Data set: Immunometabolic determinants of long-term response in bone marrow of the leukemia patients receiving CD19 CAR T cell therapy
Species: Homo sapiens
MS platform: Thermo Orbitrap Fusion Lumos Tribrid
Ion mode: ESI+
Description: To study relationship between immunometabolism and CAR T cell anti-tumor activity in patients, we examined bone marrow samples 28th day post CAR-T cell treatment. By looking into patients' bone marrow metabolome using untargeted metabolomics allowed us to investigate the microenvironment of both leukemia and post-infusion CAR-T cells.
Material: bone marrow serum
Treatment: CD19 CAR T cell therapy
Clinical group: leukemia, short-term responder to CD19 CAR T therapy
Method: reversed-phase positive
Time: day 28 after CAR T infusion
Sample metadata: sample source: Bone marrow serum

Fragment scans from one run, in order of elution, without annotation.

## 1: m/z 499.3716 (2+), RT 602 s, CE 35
tall, 50-100% at m/z 89.059 / 159.138.
medium, 15-50% at m/z 101.059 / 101.096 / 103.075 / 131.106 / 133.086 / 145.122 / 147.101 / 191.128 / 203.164 / 205.143.
short, 0-15% at m/z 83.085 / 87.044 / 87.080 / 115.112 / 117.091 / 129.091 / 161.117 / 175.133 / 178.283 / 178.293 / 189.148 / 217.180 / 219.159 / 249.170 / 263.185 / 490.860.

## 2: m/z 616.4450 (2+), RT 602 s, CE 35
tall, 50-100% at m/z 89.059 / 133.085 / 159.137.
medium, 15-50% at m/z 87.044 / 101.059 / 101.096 / 103.075 / 131.106 / 145.122 / 147.101 / 177.112 / 178.289 / 191.127 / 203.164 / 616.441.
short, 0-15% at m/z 87.080 / 115.111 / 129.091 / 161.117 / 173.154 / 189.148 / 205.143 / 217.179 / 235.153 / 249.169 / 256.692 / 263.700 / 998.684.

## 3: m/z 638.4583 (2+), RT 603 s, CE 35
tall, 50-100% at m/z 89.059 / 133.085 / 159.137.
medium, 15-50% at m/z 87.044 / 101.059 / 103.075 / 115.111 / 131.106 / 145.122 / 147.101 / 177.112 / 191.128 / 203.164 / 638.456.
short, 0-15% at m/z 87.080 / 101.096 / 161.117 / 173.153 / 178.290 / 184.073 / 205.143 / 217.179 / 249.169 / 256.693 / 629.942 / 1007.581 / 1086.729 / 1172.681.

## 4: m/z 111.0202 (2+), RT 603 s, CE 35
tall, 50-100% at m/z 88.503 / 100.011 / 116.962 / 134.972.
medium, 15-50% at m/z 42.034 / 75.935 / 97.508 / 157.988.
short, 0-15% at m/z 58.932 / 93.946.

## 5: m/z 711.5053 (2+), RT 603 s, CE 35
tall, 50-100% at m/z 103.075 / 133.085 / 159.137 / 711.504.
medium, 15-50% at m/z 101.059 / 101.096 / 131.106 / 145.122 / 147.101 / 177.112 / 189.148 / 191.127 / 203.164 / 205.143.
short, 0-15% at m/z 115.111 / 117.090 / 129.091 / 161.117 / 217.179 / 235.154 / 249.169 / 249.685 / 256.693 / 263.701 / 285.714 / 702.992 / 940.637 / 1188.795.

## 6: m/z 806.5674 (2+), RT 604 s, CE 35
tall, 50-100% at m/z 184.073.
medium, 15-50% at m/z 806.569.

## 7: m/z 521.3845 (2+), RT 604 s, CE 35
tall, 50-100% at m/z 184.073.
medium, 15-50% at m/z 89.060 / 185.077.
short, 0-15% at m/z 86.096 / 101.060 / 103.075 / 104.107 / 115.112 / 133.086 / 147.101 / 159.138 / 173.153.

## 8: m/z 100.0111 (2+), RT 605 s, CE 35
tall, 50-100% at m/z 43.018 / 55.054 / 178.286.
medium, 15-50% at m/z 42.034 / 44.013 / 56.049 / 58.028 / 72.044 / 72.081 / 83.085.
short, 0-15% at m/z 41.423 / 44.021 / 44.049 / 55.018 / 57.045 / 58.065 / 68.995 / 77.041 / 78.742 / 79.378 / 82.065 / 83.013 / 90.115 / 124.860 / 131.776 / 137.242 / 177.450 / 178.295.

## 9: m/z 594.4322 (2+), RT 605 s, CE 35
tall, 50-100% at m/z 89.059 / 133.085 / 159.137.
medium, 15-50% at m/z 101.059 / 101.096 / 103.075 / 131.106 / 145.122 / 147.101 / 177.112 / 178.288 / 191.127 / 203.164 / 205.143 / 217.180 / 263.701 / 594.430.
short, 0-15% at m/z 87.044 / 87.080 / 115.111 / 117.091 / 129.091 / 161.117 / 189.148 / 235.153 / 249.169 / 256.694 / 585.920.

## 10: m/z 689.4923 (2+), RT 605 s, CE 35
tall, 50-100% at m/z 103.075 / 133.085 / 145.122 / 147.101 / 159.137 / 184.073 / 689.490.
medium, 15-50% at m/z 101.059 / 101.096 / 117.091 / 129.091 / 131.106 / 177.112 / 178.292 / 189.148 / 191.127 / 203.164 / 205.143.
short, 0-15% at m/z 115.111 / 161.117 / 175.132 / 178.283 / 219.159 / 235.154 / 249.169 / 256.692 / 263.701 / 285.714.

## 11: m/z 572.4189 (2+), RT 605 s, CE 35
tall, 50-100% at m/z 89.059.
medium, 15-50% at m/z 101.059 / 101.096 / 103.075 / 131.106 / 133.086 / 145.122 / 147.101 / 159.138 / 203.164.
short, 0-15% at m/z 83.085 / 87.044 / 87.080 / 117.091 / 129.091 / 161.117 / 175.133 / 177.112 / 189.149 / 191.128 / 205.143 / 249.170 / 256.693 / 263.701 / 563.908 / 564.408 / 572.417 / 764.539.

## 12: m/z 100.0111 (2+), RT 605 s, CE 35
tall, 50-100% at m/z 43.018 / 60.044.
medium, 15-50% at m/z 59.060.
short, 0-15% at m/z 42.034 / 55.054 / 72.080 / 178.292.

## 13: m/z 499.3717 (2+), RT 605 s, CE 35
tall, 50-100% at m/z 89.059 / 103.075 / 159.138.
medium, 15-50% at m/z 101.059 / 115.112 / 133.086 / 147.101 / 173.154 / 178.288 / 191.128.
short, 0-15% at m/z 83.085 / 87.044 / 87.080 / 101.096 / 117.091 / 131.106 / 145.122 / 161.117 / 177.112 / 203.164 / 205.143 / 217.180 / 249.170 / 263.185 / 270.709 / 491.361 / 706.497 / 764.539.

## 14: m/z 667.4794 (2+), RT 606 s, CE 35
tall, 50-100% at m/z 89.059 / 133.085 / 145.122 / 667.478.
medium, 15-50% at m/z 101.096 / 103.075 / 131.106 / 147.101 / 149.609 / 149.619 / 159.137 / 189.148 / 191.127 / 203.163.
short, 0-15% at m/z 101.059 / 117.091 / 129.091 / 149.599 / 149.629 / 161.117 / 175.133 / 177.112 / 205.143 / 234.680 / 235.153 / 256.692 / 285.713 / 307.728.

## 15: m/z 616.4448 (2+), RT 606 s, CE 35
tall, 50-100% at m/z 89.059 / 103.075 / 133.086 / 159.137.
medium, 15-50% at m/z 87.044 / 101.059 / 115.111 / 131.106 / 145.122 / 147.101 / 149.599 / 149.609 / 149.619 / 149.629 / 173.153 / 177.112 / 191.127 / 205.143 / 217.179 / 616.443.
short, 0-15% at m/z 101.096 / 117.091 / 129.091 / 149.638 / 161.117 / 178.292 / 235.154 / 249.168.

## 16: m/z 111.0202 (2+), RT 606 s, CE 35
tall, 50-100% at m/z 88.503 / 100.011 / 116.962 / 134.972.
medium, 15-50% at m/z 42.034 / 75.935 / 97.508 / 157.988.
short, 0-15% at m/z 58.932 / 85.943 / 93.946.

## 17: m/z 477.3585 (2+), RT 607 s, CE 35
tall, 50-100% at m/z 89.059 / 103.075 / 159.138.
medium, 15-50% at m/z 87.080 / 101.060 / 101.096 / 115.112 / 133.086 / 145.122 / 147.101 / 191.128 / 203.164 / 205.143.
short, 0-15% at m/z 83.085 / 87.044 / 115.075 / 117.091 / 131.107 / 149.605 / 149.616 / 149.626 / 161.117 / 184.073 / 189.149 / 217.180 / 219.159 / 249.170 / 337.274.

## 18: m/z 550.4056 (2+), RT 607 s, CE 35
tall, 50-100% at m/z 89.059.
medium, 15-50% at m/z 101.059 / 101.096 / 103.075 / 131.106 / 133.086 / 145.122 / 147.101 / 159.138 / 203.164.
short, 0-15% at m/z 83.085 / 87.044 / 87.080 / 104.107 / 117.091 / 149.606 / 149.617 / 149.627 / 161.117 / 184.073 / 189.149 / 191.128 / 205.143 / 219.159 / 263.701 / 292.723 / 468.119 / 541.893.

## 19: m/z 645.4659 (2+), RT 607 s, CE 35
tall, 50-100% at m/z 89.059.
medium, 15-50% at m/z 101.096 / 103.075 / 131.106 / 133.085 / 145.122 / 147.101 / 159.137 / 177.112 / 178.292 / 189.148 / 191.127 / 203.164 / 205.143 / 645.464.
short, 0-15% at m/z 101.059 / 117.091 / 129.091 / 161.117 / 178.282 / 184.073 / 235.154 / 249.169 / 256.693 / 263.700 / 307.211 / 636.955 / 910.629.

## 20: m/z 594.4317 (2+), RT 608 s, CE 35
tall, 50-100% at m/z 89.059 / 133.085 / 159.137 / 178.291.
medium, 15-50% at m/z 87.044 / 101.059 / 103.075 / 115.111 / 145.122 / 147.101 / 173.153 / 177.111 / 191.127 / 205.143 / 594.431.
short, 0-15% at m/z 101.096 / 117.091 / 129.091 / 131.106 / 161.117 / 178.281 / 184.073 / 203.164 / 217.180 / 235.153 / 750.518 / 838.571 / 896.613.

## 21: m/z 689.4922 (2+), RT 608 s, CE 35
tall, 50-100% at m/z 133.086 / 184.073 / 689.493.
medium, 15-50% at m/z 101.059 / 103.075 / 145.122 / 147.101 / 159.138 / 177.112 / 178.289 / 191.128.
short, 0-15% at m/z 101.096 / 104.107 / 115.111 / 117.091 / 129.091 / 131.107 / 161.117 / 173.153 / 189.148 / 203.164 / 205.143 / 217.180 / 235.154 / 249.170 / 293.196 / 926.631 / 984.661.

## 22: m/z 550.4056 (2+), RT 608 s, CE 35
tall, 50-100% at m/z 89.059 / 159.138.
medium, 15-50% at m/z 101.059 / 101.096 / 103.075 / 131.106 / 133.086 / 145.122 / 147.101 / 191.128 / 203.164.
short, 0-15% at m/z 83.085 / 87.044 / 87.080 / 104.107 / 115.112 / 117.091 / 160.141 / 161.117 / 178.291 / 184.073 / 189.148 / 205.143 / 217.180 / 219.159 / 468.119 / 507.249 / 541.894.

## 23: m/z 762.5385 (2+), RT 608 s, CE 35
tall, 50-100% at m/z 133.085 / 184.072 / 762.530.
medium, 15-50% at m/z 101.059 / 103.075 / 145.121 / 147.101 / 149.610 / 149.620 / 159.137 / 177.111 / 185.076 / 191.126 / 203.163.
short, 0-15% at m/z 101.095 / 117.090 / 129.090 / 131.106 / 149.591 / 149.600 / 149.630 / 175.132 / 189.147 / 205.142 / 217.179 / 235.153 / 249.168 / 754.017.

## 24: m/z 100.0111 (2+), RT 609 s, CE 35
tall, 50-100% at m/z 43.018 / 55.054 / 178.287.
medium, 15-50% at m/z 42.034 / 55.018 / 56.049 / 72.081 / 77.041.
short, 0-15% at m/z 41.038 / 44.013 / 44.021 / 44.049 / 49.679 / 50.725 / 57.057 / 58.029 / 58.065 / 58.235 / 59.929 / 68.995 / 70.065 / 72.044 / 74.149 / 75.193 / 82.065 / 83.013 / 83.085 / 130.324.

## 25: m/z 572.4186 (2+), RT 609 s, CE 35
tall, 50-100% at m/z 89.059 / 103.075 / 104.107 / 159.138 / 184.073 / 544.339.
medium, 15-50% at m/z 87.044 / 101.059 / 115.111 / 133.086 / 145.122 / 147.101 / 178.289 / 191.127 / 205.143 / 600.259 / 601.258.
short, 0-15% at m/z 86.096 / 87.080 / 101.096 / 131.106 / 173.153 / 177.112 / 203.164 / 217.180 / 249.169 / 526.329 / 572.416.

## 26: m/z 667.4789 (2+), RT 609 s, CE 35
tall, 50-100% at m/z 89.059 / 133.085 / 159.137 / 178.290 / 667.477.
medium, 15-50% at m/z 101.059 / 101.096 / 103.075 / 117.091 / 145.122 / 147.101 / 177.112 / 191.127 / 203.164 / 205.143.
short, 0-15% at m/z 115.111 / 129.091 / 131.106 / 161.117 / 173.153 / 184.073 / 249.171 / 256.693 / 263.701 / 292.723 / 658.964 / 659.467 / 852.581.

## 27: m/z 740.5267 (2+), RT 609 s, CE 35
tall, 50-100% at m/z 133.085 / 145.122 / 159.137 / 740.524.
medium, 15-50% at m/z 101.059 / 101.096 / 103.075 / 117.091 / 131.106 / 147.101 / 161.117 / 177.112 / 178.291 / 189.148 / 191.127 / 203.164 / 205.143 / 256.693 / 599.503.
short, 0-15% at m/z 129.090 / 175.132 / 184.073 / 234.680 / 235.154 / 249.169 / 263.701 / 600.507 / 732.015.

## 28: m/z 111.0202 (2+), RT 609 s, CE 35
tall, 50-100% at m/z 88.503 / 100.011 / 116.962 / 134.972.
medium, 15-50% at m/z 42.034 / 75.935 / 97.508 / 157.988.
short, 0-15% at m/z 58.932 / 93.946.

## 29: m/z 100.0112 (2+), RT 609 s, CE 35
tall, 50-100% at m/z 43.018 / 60.044.
medium, 15-50% at m/z 55.054 / 59.060.
short, 0-15% at m/z 42.034 / 44.013 / 72.081 / 178.289.

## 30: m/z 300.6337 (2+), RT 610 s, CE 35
tall, 50-100% at m/z 86.096 / 104.107 / 184.073.
medium, 15-50% at m/z 125.000 / 240.100 / 292.128 / 294.111.
short, 0-15% at m/z 67.054 / 71.073 / 79.054 / 81.070 / 91.054 / 93.070 / 116.984 / 131.000 / 140.984 / 141.982 / 143.000 / 155.000 / 157.016 / 163.015 / 167.000 / 169.016 / 178.283 / 178.292 / 181.026 / 256.094 / 259.001.

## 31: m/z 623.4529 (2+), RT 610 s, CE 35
tall, 50-100% at m/z 89.059 / 145.122.
medium, 15-50% at m/z 101.059 / 101.096 / 103.075 / 131.106 / 133.085 / 147.101 / 149.599 / 149.609 / 149.619 / 159.137 / 191.127 / 203.164 / 205.143 / 577.257 / 623.452.
short, 0-15% at m/z 87.044 / 117.091 / 129.091 / 149.629 / 161.117 / 177.112 / 178.287 / 189.148 / 249.170 / 256.693 / 263.701.

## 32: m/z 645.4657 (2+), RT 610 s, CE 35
tall, 50-100% at m/z 89.059 / 103.075 / 133.085 / 159.137.
medium, 15-50% at m/z 101.059 / 101.096 / 129.091 / 131.106 / 145.122 / 147.101 / 191.127 / 203.164 / 205.143 / 217.180 / 645.465.
short, 0-15% at m/z 104.107 / 115.111 / 143.106 / 161.117 / 177.112 / 178.291 / 189.148 / 249.169 / 263.700 / 292.721 / 636.952 / 852.587 / 954.652.

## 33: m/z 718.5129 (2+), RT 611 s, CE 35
tall, 50-100% at m/z 133.085 / 145.122 / 159.137 / 718.512.
medium, 15-50% at m/z 101.059 / 101.096 / 103.075 / 117.091 / 131.106 / 147.101 / 149.612 / 149.622 / 177.112 / 184.073 / 189.148 / 191.127 / 203.164 / 205.143.
short, 0-15% at m/z 129.090 / 149.602 / 161.117 / 235.154 / 249.169 / 249.685 / 278.706 / 285.714 / 577.512 / 1056.723.

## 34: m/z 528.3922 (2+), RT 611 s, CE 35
tall, 50-100% at m/z 89.060 / 159.138.
medium, 15-50% at m/z 87.080 / 101.060 / 101.096 / 103.075 / 131.106 / 133.086 / 145.122 / 147.102 / 184.073 / 191.128 / 203.164.
short, 0-15% at m/z 83.085 / 87.044 / 104.107 / 117.091 / 161.117 / 178.286 / 189.149 / 205.144 / 217.180 / 387.290 / 511.212 / 519.881 / 544.341 / 545.345 / 720.513.

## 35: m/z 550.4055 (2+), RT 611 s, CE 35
tall, 50-100% at m/z 89.059 / 103.075 / 159.138.
medium, 15-50% at m/z 87.044 / 101.060 / 101.096 / 115.111 / 131.107 / 133.086 / 145.122 / 147.101 / 173.154 / 178.293 / 184.073 / 191.128 / 203.164 / 205.143 / 217.180 / 271.983 / 510.214.
short, 0-15% at m/z 87.080 / 117.091 / 161.117 / 177.112 / 178.283 / 215.957 / 541.893 / 808.566.

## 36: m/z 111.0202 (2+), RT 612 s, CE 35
tall, 50-100% at m/z 88.503 / 100.011 / 116.962 / 134.972.
medium, 15-50% at m/z 42.034 / 75.935 / 97.508 / 157.988.
short, 0-15% at m/z 58.932 / 79.497 / 91.005 / 93.946.

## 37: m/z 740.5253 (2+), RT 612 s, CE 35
tall, 50-100% at m/z 133.085 / 159.137 / 740.525.
medium, 15-50% at m/z 101.059 / 103.075 / 145.122 / 147.101 / 177.112 / 191.127 / 599.503.
short, 0-15% at m/z 101.096 / 115.111 / 117.091 / 129.091 / 131.070 / 131.106 / 161.117 / 173.153 / 178.286 / 184.073 / 189.148 / 203.163 / 205.143 / 217.179 / 235.153 / 249.169 / 278.705 / 293.195.

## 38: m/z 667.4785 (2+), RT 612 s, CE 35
tall, 50-100% at m/z 89.059 / 133.085.
medium, 15-50% at m/z 101.059 / 103.075 / 115.111 / 117.091 / 131.106 / 145.122 / 147.101 / 159.137 / 173.153 / 177.112 / 178.283 / 178.293 / 191.127 / 205.144 / 667.477.
short, 0-15% at m/z 129.091 / 161.117 / 203.164 / 221.175 / 229.392 / 235.153 / 263.702 / 594.206 / 659.466 / 737.169 / 851.958.

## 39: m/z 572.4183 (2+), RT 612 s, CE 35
tall, 50-100% at m/z 89.059.
medium, 15-50% at m/z 87.044 / 101.059 / 103.075 / 104.107 / 115.111 / 133.086 / 147.101 / 149.605 / 149.615 / 149.625 / 159.138 / 173.153 / 184.073 / 191.128 / 205.143 / 544.339.
short, 0-15% at m/z 86.096 / 87.080 / 101.096 / 117.091 / 145.122 / 149.595 / 149.635 / 161.117 / 177.112 / 572.416 / 601.259.

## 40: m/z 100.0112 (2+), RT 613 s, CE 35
tall, 50-100% at m/z 55.054.
medium, 15-50% at m/z 43.018 / 44.013 / 58.029 / 58.065 / 72.080 / 83.085 / 178.283 / 178.292.
short, 0-15% at m/z 40.395 / 42.034 / 44.049 / 49.981 / 50.725 / 55.018 / 56.049 / 63.430 / 64.171 / 65.899 / 68.994 / 72.044 / 77.042 / 82.065 / 90.622 / 97.726 / 148.626 / 187.560 / 200.383.

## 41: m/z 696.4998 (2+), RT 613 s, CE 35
tall, 50-100% at m/z 103.075 / 133.085 / 145.122 / 147.101 / 159.137 / 203.164 / 696.498.
medium, 15-50% at m/z 101.059 / 101.096 / 117.091 / 131.106 / 149.599 / 149.609 / 149.619 / 177.112 / 189.148 / 191.127 / 205.143 / 687.985.
short, 0-15% at m/z 129.091 / 149.629 / 161.117 / 219.158 / 235.154 / 249.169 / 256.692 / 263.701 / 688.485.

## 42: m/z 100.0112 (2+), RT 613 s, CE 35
tall, 50-100% at m/z 43.018 / 60.044.
medium, 15-50% at m/z 55.054 / 59.060.
short, 0-15% at m/z 42.034 / 72.080 / 178.286 / 178.294.

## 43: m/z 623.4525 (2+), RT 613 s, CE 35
tall, 50-100% at m/z 89.059 / 133.085 / 159.137.
medium, 15-50% at m/z 87.044 / 101.059 / 101.096 / 103.075 / 131.106 / 145.122 / 147.101 / 178.284 / 178.294 / 191.128 / 203.164 / 205.143 / 217.179 / 577.257 / 623.451.
short, 0-15% at m/z 104.107 / 115.112 / 117.091 / 129.091 / 161.116 / 177.112 / 241.688 / 614.936 / 652.830 / 910.618.

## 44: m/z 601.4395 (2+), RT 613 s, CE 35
tall, 50-100% at m/z 89.059 / 145.122 / 159.137.
medium, 15-50% at m/z 101.059 / 101.096 / 103.075 / 104.106 / 131.106 / 133.085 / 147.101 / 178.290 / 191.127 / 203.164 / 205.143 / 545.230.
short, 0-15% at m/z 87.044 / 87.080 / 117.091 / 143.106 / 161.116 / 184.073 / 189.148 / 249.169 / 256.692 / 263.700 / 362.164 / 592.926 / 601.438.

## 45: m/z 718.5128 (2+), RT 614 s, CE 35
tall, 50-100% at m/z 103.075 / 133.085 / 147.101 / 159.137 / 718.510.
medium, 15-50% at m/z 101.059 / 101.096 / 117.090 / 129.090 / 131.106 / 145.122 / 149.603 / 149.613 / 149.623 / 177.111 / 184.073 / 191.127 / 203.163 / 205.143.
short, 0-15% at m/z 115.111 / 149.632 / 161.116 / 178.288 / 189.148 / 217.180 / 249.169 / 263.701 / 577.509.

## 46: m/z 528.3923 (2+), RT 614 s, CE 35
tall, 50-100% at m/z 89.059 / 103.075 / 159.138.
medium, 15-50% at m/z 87.044 / 101.059 / 101.096 / 115.111 / 133.086 / 145.122 / 147.101 / 173.153 / 191.128 / 205.143.
short, 0-15% at m/z 87.080 / 117.091 / 129.091 / 131.106 / 161.117 / 203.164 / 217.180 / 219.160 / 249.170 / 263.185 / 519.881 / 520.383 / 706.497 / 720.512 / 764.539.

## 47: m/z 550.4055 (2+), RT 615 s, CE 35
tall, 50-100% at m/z 89.059 / 103.075 / 104.107 / 184.073.
medium, 15-50% at m/z 86.096 / 101.059 / 115.112 / 133.086 / 147.101 / 159.138 / 161.117 / 173.153 / 191.128 / 205.143.
short, 0-15% at m/z 87.044 / 101.096 / 115.075 / 117.091 / 131.106 / 145.122 / 177.112 / 217.180 / 502.331 / 520.340 / 521.343 / 524.372 / 577.258 / 578.259.

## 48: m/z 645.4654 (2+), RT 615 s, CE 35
tall, 50-100% at m/z 89.059 / 133.085.
medium, 15-50% at m/z 101.059 / 103.075 / 117.090 / 145.122 / 147.101 / 149.595 / 149.605 / 149.615 / 149.625 / 159.137 / 173.153 / 184.073 / 191.127 / 203.008 / 262.081 / 645.462.
short, 0-15% at m/z 101.096 / 104.107 / 149.586 / 149.634 / 161.117 / 177.112 / 178.287 / 205.143 / 235.153 / 249.169.

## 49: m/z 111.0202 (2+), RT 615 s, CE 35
tall, 50-100% at m/z 88.503 / 100.011 / 116.962 / 134.972.
medium, 15-50% at m/z 42.034 / 75.935 / 97.508 / 157.988.
short, 0-15% at m/z 58.932 / 93.946.

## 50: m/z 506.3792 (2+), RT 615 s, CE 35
tall, 50-100% at m/z 89.059 / 103.075 / 159.138.
medium, 15-50% at m/z 87.080 / 101.059 / 101.096 / 131.106 / 133.086 / 145.122 / 147.101 / 178.293 / 203.164 / 205.143 / 424.204.
short, 0-15% at m/z 86.096 / 87.044 / 97.065 / 115.075 / 115.112 / 117.091 / 123.080 / 149.096 / 161.117 / 178.283 / 189.149 / 191.128 / 217.180 / 219.159.

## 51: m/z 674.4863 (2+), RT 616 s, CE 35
tall, 50-100% at m/z 103.075 / 133.085 / 145.122 / 147.101 / 159.137 / 184.073 / 203.164 / 674.485.
medium, 15-50% at m/z 101.059 / 101.096 / 117.091 / 131.106 / 177.112 / 178.290 / 189.148 / 191.127 / 205.143 / 263.701.
short, 0-15% at m/z 104.107 / 161.117 / 175.133 / 178.282 / 217.179 / 235.155 / 241.688 / 249.169 / 924.642 / 1012.700.
